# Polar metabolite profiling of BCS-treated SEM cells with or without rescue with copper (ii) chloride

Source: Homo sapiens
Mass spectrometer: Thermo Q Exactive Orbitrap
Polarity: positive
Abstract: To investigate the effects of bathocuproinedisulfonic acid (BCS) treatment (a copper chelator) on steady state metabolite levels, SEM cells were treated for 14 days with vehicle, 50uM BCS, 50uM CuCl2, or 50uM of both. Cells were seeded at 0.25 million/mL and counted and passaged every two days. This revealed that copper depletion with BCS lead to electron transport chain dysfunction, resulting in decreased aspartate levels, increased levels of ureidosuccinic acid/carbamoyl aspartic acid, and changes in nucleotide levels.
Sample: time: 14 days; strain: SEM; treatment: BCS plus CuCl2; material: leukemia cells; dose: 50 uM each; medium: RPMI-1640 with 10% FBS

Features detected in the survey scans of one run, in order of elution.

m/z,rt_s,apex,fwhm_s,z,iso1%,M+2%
150.091,131,1.4e5,9,-,-,-
125.096,131,1.3e5,19,-,-,-
517.120,133,6.0e5,10,-,-,-
590.258,133,5.4e5,10,1,36,-
126.055,133,5.1e5,7,-,-,-
274.274,133,5.0e5,12,-,-,-
158.081,133,4.5e5,7,-,-,-
247.088,133,3.1e5,22,-,-,-
346.155,133,2.9e5,10,-,-,-
238.044,133,2.5e5,7,-,-,-
282.279,133,1.5e5,6,-,-,-
450.320,133,1.5e5,6,-,-,-
299.075,134,5.4e5,10,-,-,-
343.294,134,4.2e5,7,-,-,-
210.170,134,3.2e5,7,-,-,-
123.100,134,2.7e5,73,-,-,-
345.132,134,2.0e5,15,-,-,-
329.101,134,2.0e5,9,-,-,-
208.112,134,2.0e5,9,-,-,-
595.213,134,1.8e5,6,-,-,-
327.982,134,1.5e5,6,-,-,-
187.096,134,1.5e5,13,-,-,-
367.209,134,1.4e5,7,-,-,-
89.060,136,5.9e5,10,-,-,-
152.128,136,5.8e5,7,-,-,-
208.133,136,4.9e5,7,-,-,-
73.065,136,3.8e5,15,-,-,-
257.065,136,3.5e5,7,-,-,-
327.200,136,3.2e5,6,-,-,-
165.112,136,3.1e5,9,-,-,-
239.055,136,1.8e5,7,-,-,-
336.325,136,1.5e5,22,-,-,-
516.008,137,6.2e5,7,-,-,-
534.233,137,5.6e5,7,-,-,-
319.117,137,4.6e5,7,-,-,-
230.175,137,4.4e5,7,-,-,-
219.057,137,4.0e5,7,-,-,-
481.184,137,3.9e5,7,-,-,-
158.096,137,1.9e5,7,-,-,-
343.116,137,1.4e5,6,-,-,-
107.070,137,1.2e5,36,-,-,-
313.967,139,6.0e5,6,-,-,-
555.041,139,4.7e5,6,-,-,-
451.061,139,3.8e5,6,-,-,-
485.082,139,3.5e5,6,-,-,-
179.128,139,3.5e5,12,-,-,-
179.070,139,3.1e5,13,-,-,-
280.100,139,3.0e5,10,-,-,-
156.081,139,2.9e5,10,-,-,-
131.049,139,2.9e5,7,-,-,-
124.087,139,2.8e5,117,-,-,-
136.076,139,2.1e5,10,-,-,-
253.154,139,1.4e5,18,-,-,-
168.065,139,1.4e5,7,-,-,-
200.128,139,1.4e5,15,-,-,-
177.055,139,1.4e5,9,-,-,-
367.004,140,6.6e5,4,-,-,-
167.107,140,5.2e5,9,-,-,-
227.128,140,4.7e5,7,-,-,-
196.097,140,4.3e5,7,-,-,-
503.105,140,3.8e5,4,-,-,-
194.118,140,3.7e5,27,-,-,-
128.143,140,3.4e5,110,-,-,-
216.159,140,3.3e5,4,-,-,-
185.117,140,2.9e5,9,-,-,-
156.138,140,2.8e5,19,-,-,-
142.123,140,2.5e5,21,-,-,-
128.107,140,2.4e5,28,-,-,-
258.170,140,2.1e5,6,-,-,-
158.117,140,2.0e5,52,-,-,-
153.102,140,1.9e5,9,-,-,-
136.039,140,1.9e5,10,-,-,-
156.102,140,1.7e5,42,-,-,-
227.102,140,1.6e5,9,-,-,-
140.107,140,1.6e5,13,-,-,-
209.117,140,1.4e5,7,-,-,-
384.236,140,1.4e5,9,-,-,-
285.111,140,1.3e5,15,-,-,-
123.092,140,1.3e5,7,-,-,-
159.186,140,1.1e5,88,-,-,-
168.102,140,1.0e5,25,-,-,-
133.086,142,5.1e5,13,-,-,-
579.134,142,3.1e5,6,-,-,-
437.045,142,2.2e5,4,-,-,-
309.060,142,2.0e5,18,-,-,-
489.089,142,2.0e5,6,-,-,-
818.636,142,1.7e5,10,-,-,-
186.112,142,1.6e5,12,-,-,-
168.138,142,1.6e5,57,-,-,-
205.191,142,1.4e5,58,-,-,-
184.133,142,1.4e5,9,-,-,-
440.115,142,1.4e5,6,-,-,-
177.112,143,3.9e5,13,-,-,-
129.102,143,2.2e5,94,-,-,-
160.133,143,2.0e5,94,-,-,-
178.123,145,4.3e5,64,-,-,-
189.196,145,2.1e5,86,-,-,-
142.086,145,1.8e5,75,-,-,-
154.044,145,1.3e5,104,-,-,-
290.094,145,1.3e5,18,-,-,-
316.176,145,1.1e5,89,-,-,-
132.102,145,1.1e5,44,-,-,-
198.112,145,8.3e4,57,-,-,-
872.701,145,7.5e4,7,-,-,-
155.118,145,6.9e4,11,-,-,-
234.077,146,5.0e5,69,-,-,-
187.180,146,2.6e5,107,-,-,-
270.115,146,1.3e5,75,-,-,-
153.139,146,7.8e4,6,-,-,-
173.132,146,6.8e4,15,-,-,-
250.051,148,1.0e5,60,-,-,-
260.185,149,7.8e4,47,-,-,-
197.081,151,3.7e5,14,-,-,-
139.123,151,2.3e5,17,-,-,-
152.107,151,2.2e5,25,-,-,-
121.076,151,1.0e5,12,-,-,-
141.066,151,7.4e4,8,-,-,-
210.196,151,7.2e4,26,-,-,-
218.081,152,1.4e5,18,-,-,-
185.092,152,7.7e4,12,-,-,-
124.076,154,2.8e5,17,-,-,-
193.002,154,2.5e5,100,-,-,-
222.053,154,8.6e4,8,-,-,-
167.034,154,6.3e4,9,-,-,-
181.026,155,4.8e5,14,-,-,-
172.097,155,2.0e5,30,-,-,-
198.053,155,1.1e5,11,-,-,-
239.079,155,8.0e4,9,-,-,-
338.157,155,7.2e4,23,-,-,-
354.226,155,7.0e4,21,-,-,-
239.055,157,5.1e5,15,-,-,-
261.037,157,3.1e5,14,-,-,-
277.010,157,2.1e5,12,-,-,-
160.076,157,1.2e5,22,-,-,-
195.065,157,1.0e5,12,-,-,-
149.071,157,9.3e4,15,-,-,-
227.055,158,5.6e5,14,-,-,-
74.096,158,1.6e5,110,-,-,-
166.050,158,1.5e5,15,-,-,-
342.117,158,8.3e4,9,-,-,-
116.107,158,6.3e4,47,-,-,-
327.077,158,6.0e4,12,-,-,-
721.502,160,4.4e5,104,-,-,-
315.174,160,3.3e5,97,-,-,-
297.107,160,2.0e5,15,-,-,-
126.055,160,2.0e5,14,-,-,-
309.226,160,1.6e5,110,-,-,-
461.206,160,1.5e5,95,-,-,-
445.381,160,1.4e5,86,-,-,-
298.110,160,7.0e4,8,-,-,-
206.139,160,6.9e4,12,-,-,-
368.163,160,6.7e4,17,-,-,-
208.016,161,4.3e5,27,-,-,-
110.060,161,3.1e5,15,-,-,-
518.256,161,2.9e5,94,-,-,-
162.055,161,2.8e5,12,-,-,-
140.034,161,2.1e5,18,-,-,-
210.013,161,2.0e5,26,-,-,-
90.091,161,1.7e5,98,-,-,-
435.218,161,1.3e5,70,-,-,-
174.204,161,1.2e5,82,-,-,-
286.248,161,1.1e5,86,-,-,-
98.060,161,9.6e4,8,-,-,-
232.081,161,8.8e4,11,-,-,-
503.230,161,8.8e4,63,-,-,-
226.159,161,8.7e4,77,-,-,-
298.127,161,7.5e4,18,-,-,-
299.951,161,7.5e4,9,-,-,-
230.139,161,7.3e4,45,-,-,-
378.168,161,6.7e4,14,-,-,-
161.096,161,5.5e4,17,-,-,-
207.017,163,2.3e5,101,-,-,-
127.050,163,1.8e5,12,-,-,-
75.055,163,7.6e4,55,-,-,-
182.045,163,7.3e4,15,-,-,-
151.090,163,5.8e4,11,-,-,-
89.060,164,6.3e5,18,-,-,-
194.081,164,5.1e5,33,-,-,-
171.076,164,3.0e5,14,-,-,-
198.076,164,2.3e5,15,-,-,-
116.016,164,1.5e5,14,-,-,-
294.205,164,7.7e4,14,-,-,-
304.247,164,7.6e4,60,-,-,-
242.211,164,6.8e4,21,-,-,-
307.045,166,1.2e5,15,-,-,-
175.123,166,1.1e5,91,-,-,-
249.185,166,7.1e4,26,-,-,-
403.304,166,6.1e4,18,-,-,-
366.074,167,1.5e5,24,-,-,-
223.096,167,1.4e5,17,-,-,-
433.029,167,7.8e4,12,-,-,-
448.992,167,5.8e4,6,-,-,-
396.161,167,5.5e4,14,-,-,-
100.076,169,6.5e5,37,-,-,-
130.086,169,4.6e5,23,-,-,-
147.092,169,2.5e5,136,-,-,-
294.054,169,1.7e5,29,-,-,-
138.055,169,1.6e5,68,-,-,-
123.092,169,1.1e5,91,-,-,-
251.000,169,9.7e4,126,-,-,-
178.050,169,9.6e4,12,-,-,-
440.116,169,9.2e4,29,-,-,-
165.102,169,8.1e4,18,-,-,-
313.118,169,8.0e4,12,-,-,-
211.060,169,8.0e4,26,-,-,-
569.008,169,6.7e4,14,-,-,-
184.133,169,6.5e4,11,-,-,-
191.143,169,6.0e4,24,-,-,-
240.142,169,5.8e4,11,-,-,-
181.159,169,5.8e4,14,-,-,-
86.060,170,1.9e5,98,-,-,-
165.048,170,1.6e5,14,-,-,-
131.082,170,1.5e5,14,-,-,-
120.081,170,9.2e4,20,-,-,-
136.100,170,8.7e4,9,-,-,-
278.120,170,6.6e4,33,-,-,-
191.081,170,6.0e4,6,-,-,-
257.065,170,5.8e4,11,-,-,-
151.021,170,5.5e4,30,-,-,-
128.953,170,5.5e4,14,-,-,-
568.990,172,2.9e5,24,1,30,-
136.062,172,1.2e5,35,-,-,-
307.037,172,8.0e4,11,-,-,-
565.045,172,7.7e4,15,-,-,-
398.177,172,7.5e4,20,-,-,-
559.036,172,6.4e4,23,-,-,-
261.060,172,6.0e4,8,-,-,-
610.179,172,5.3e4,9,-,-,-
155.070,172,5.3e4,9,-,-,-
298.096,173,6.4e5,12,1,12,-
111.055,173,5.1e5,11,-,-,-
489.089,173,1.5e5,18,-,-,-
155.034,173,1.5e5,18,-,-,-
579.134,173,1.4e5,32,-,-,-
356.167,173,9.7e4,64,-,-,-
521.124,173,8.5e4,24,-,-,-
521.042,173,8.3e4,29,-,-,-
113.107,173,7.9e4,58,-,-,-
229.034,173,7.8e4,11,-,-,-
211.108,173,7.7e4,11,-,-,-
374.361,173,7.1e4,54,-,-,-
314.341,173,7.0e4,15,-,-,-
410.372,173,6.5e4,42,-,-,-
173.081,173,6.4e4,12,-,-,-
282.132,173,6.4e4,51,-,-,-
202.108,173,5.8e4,14,-,-,-
235.153,173,5.7e4,21,-,-,-
144.066,175,2.5e5,27,-,-,-
192.069,175,2.5e5,21,-,-,-
190.050,175,1.6e5,165,-,-,-
131.118,175,7.9e4,30,-,-,-
133.076,175,7.3e4,9,-,-,-
521.051,175,7.2e4,21,-,-,-
314.180,175,6.0e4,8,-,-,-
208.154,176,4.1e5,15,-,-,-
168.066,176,2.7e5,12,-,-,-
355.004,176,2.2e5,23,-,-,-
184.060,176,2.0e5,20,-,-,-
349.109,176,2.0e5,11,-,-,-
157.049,176,1.6e5,28,-,-,-
166.086,176,1.4e5,61,-,-,-
219.026,176,1.1e5,17,-,-,-
211.071,176,9.6e4,14,-,-,-
415.008,176,7.3e4,39,-,-,-
182.092,176,7.2e4,11,-,-,-
159.113,176,6.4e4,11,-,-,-
182.081,176,5.1e4,11,-,-,-
212.128,176,5.0e4,11,-,-,-
475.073,178,6.3e5,17,1,25,10
355.062,178,5.1e5,14,1,23,-
196.060,178,1.9e5,30,-,-,-
140.071,178,1.6e5,15,-,-,-
180.065,178,1.4e5,24,-,-,-
197.092,178,9.3e4,18,-,-,-
153.066,178,8.1e4,27,-,-,-
213.087,178,7.6e4,18,-,-,-
428.190,178,6.5e4,8,-,-,-
354.226,178,6.1e4,9,-,-,-
224.092,178,6.0e4,8,-,-,-
165.066,178,5.9e4,18,-,-,-
181.050,179,5.6e5,25,-,-,-
163.039,179,5.6e5,12,-,-,-
134.081,179,3.9e5,15,-,-,-
201.087,179,3.0e5,11,-,-,-
170.117,179,2.9e5,61,-,-,-
253.191,179,1.1e5,12,-,-,-
184.097,179,9.1e4,30,-,-,-
455.177,179,8.7e4,37,-,-,-
367.092,179,5.8e4,20,-,-,-
188.128,181,1.4e5,82,-,-,-
192.138,181,9.2e4,91,-,-,-
218.081,181,8.9e4,20,-,-,-
135.055,181,8.1e4,14,-,-,-
177.160,181,5.5e4,16,-,-,-
128.954,181,5.3e4,11,-,-,-
203.175,182,4.8e5,28,-,-,-
428.383,182,1.1e5,86,-,-,-
504.887,182,8.6e4,15,-,-,-
139.039,182,6.9e4,17,-,-,-
185.027,182,6.9e4,24,-,-,-
168.077,182,6.4e4,8,-,-,-
90.055,184,1.3e5,18,-,-,-
102.055,184,9.0e4,46,-,-,-
693.987,185,7.2e4,16,-,-,-
280.161,185,6.2e4,20,-,-,-
307.099,187,2.0e5,27,-,-,-
409.014,187,1.7e5,28,-,-,-
124.039,187,1.1e5,62,-,-,-
224.055,187,6.5e4,9,-,-,-
261.242,187,5.2e4,12,-,-,-
246.170,188,4.8e5,25,-,-,-
97.040,188,6.8e4,10,-,-,-
261.121,188,6.5e4,13,-,-,-
196.126,188,5.2e4,9,-,-,-
213.076,190,7.9e4,10,-,-,-
81.045,190,7.8e4,55,-,-,-
214.984,190,7.1e4,34,-,-,-
159.113,190,6.6e4,9,-,-,-
262.995,191,6.2e5,9,-,-,-
247.021,191,5.9e5,10,-,-,-
167.093,191,2.2e5,18,-,-,-
120.066,191,1.4e5,25,-,-,-
387.103,191,1.1e5,24,-,-,-
421.014,191,6.3e4,9,-,-,-
168.011,191,5.2e4,10,-,-,-
161.096,191,5.2e4,12,-,-,-
142.050,191,5.2e4,9,-,-,-
113.023,193,6.7e5,12,-,-,-
761.985,193,1.6e5,25,-,-,-
164.067,193,7.8e4,37,-,-,-
537.078,193,7.3e4,24,-,-,-
240.143,193,7.1e4,19,-,-,-
171.065,193,6.8e4,12,-,-,-
156.065,194,5.2e5,15,-,-,-
157.170,194,1.3e5,43,-,-,-
204.113,194,6.6e4,18,-,-,-
525.281,194,5.4e4,13,-,-,-
139.123,194,5.1e4,7,-,-,-
472.914,196,1.3e5,19,-,-,-
499.882,196,1.1e5,34,-,-,-
250.093,196,1.0e5,16,-,-,-
302.243,196,8.9e4,77,-,-,-
215.139,196,8.6e4,31,-,-,-
257.149,196,6.0e4,9,-,-,-
173.165,196,5.3e4,22,-,-,-
154.086,197,1.3e5,91,-,-,-
323.101,197,1.1e5,13,-,-,-
631.025,197,8.2e4,19,-,-,-
263.096,197,7.2e4,13,-,-,-
104.071,199,6.6e5,85,-,-,-
97.076,199,1.5e5,16,-,-,-
148.097,199,1.0e5,22,-,-,-
219.076,199,9.5e4,9,-,-,-
169.133,199,6.5e4,6,-,-,-
110.060,199,6.2e4,16,-,-,-
252.159,199,5.9e4,27,-,-,-
775.596,199,5.1e4,7,-,-,-
498.879,200,4.7e5,37,-,-,-
126.055,200,4.1e5,26,-,-,-
170.045,200,2.8e5,21,-,-,-
257.066,200,1.8e5,16,-,-,-
189.066,200,1.0e5,16,-,-,-
663.021,200,8.3e4,18,-,-,-
166.097,200,8.0e4,13,-,-,-
240.087,200,7.9e4,12,-,-,-
140.082,200,7.7e4,15,-,-,-
327.077,200,7.3e4,24,-,-,-
215.102,200,7.2e4,7,-,-,-
173.132,200,6.7e4,42,-,-,-
282.206,202,9.9e4,22,-,-,-
194.997,202,9.8e4,101,-,-,-
338.156,202,7.5e4,34,-,-,-
189.123,202,7.2e4,34,-,-,-
181.122,202,7.0e4,49,-,-,-
123.117,202,7.0e4,15,-,-,-
378.169,202,6.7e4,33,-,-,-
438.219,203,2.0e5,83,-,-,-
327.047,203,1.3e5,16,-,-,-
312.126,203,1.2e5,86,-,-,-
353.116,203,7.5e4,19,-,-,-
218.102,203,6.6e4,9,-,-,-
165.091,203,5.1e4,6,-,-,-
599.056,205,6.3e5,26,1,27,-
254.084,205,1.7e5,52,-,-,-
160.097,205,1.5e5,94,-,-,-
97.652,205,1.4e5,9,-,-,-
272.060,205,1.4e5,13,-,-,-
500.875,205,1.3e5,34,-,-,-
370.166,205,1.2e5,85,-,-,-
117.070,205,1.2e5,88,-,-,-
365.205,205,1.1e5,79,-,-,-
462.361,205,1.0e5,76,-,-,-
627.925,205,9.3e4,22,-,-,-
519.259,205,9.1e4,48,-,-,-
441.270,205,9.1e4,82,-,-,-
256.227,205,7.6e4,18,-,-,-
328.174,205,7.0e4,25,-,-,-
347.144,206,5.3e5,16,-,-,-
128.071,206,2.9e5,125,-,-,-
474.008,206,1.9e5,28,-,-,-
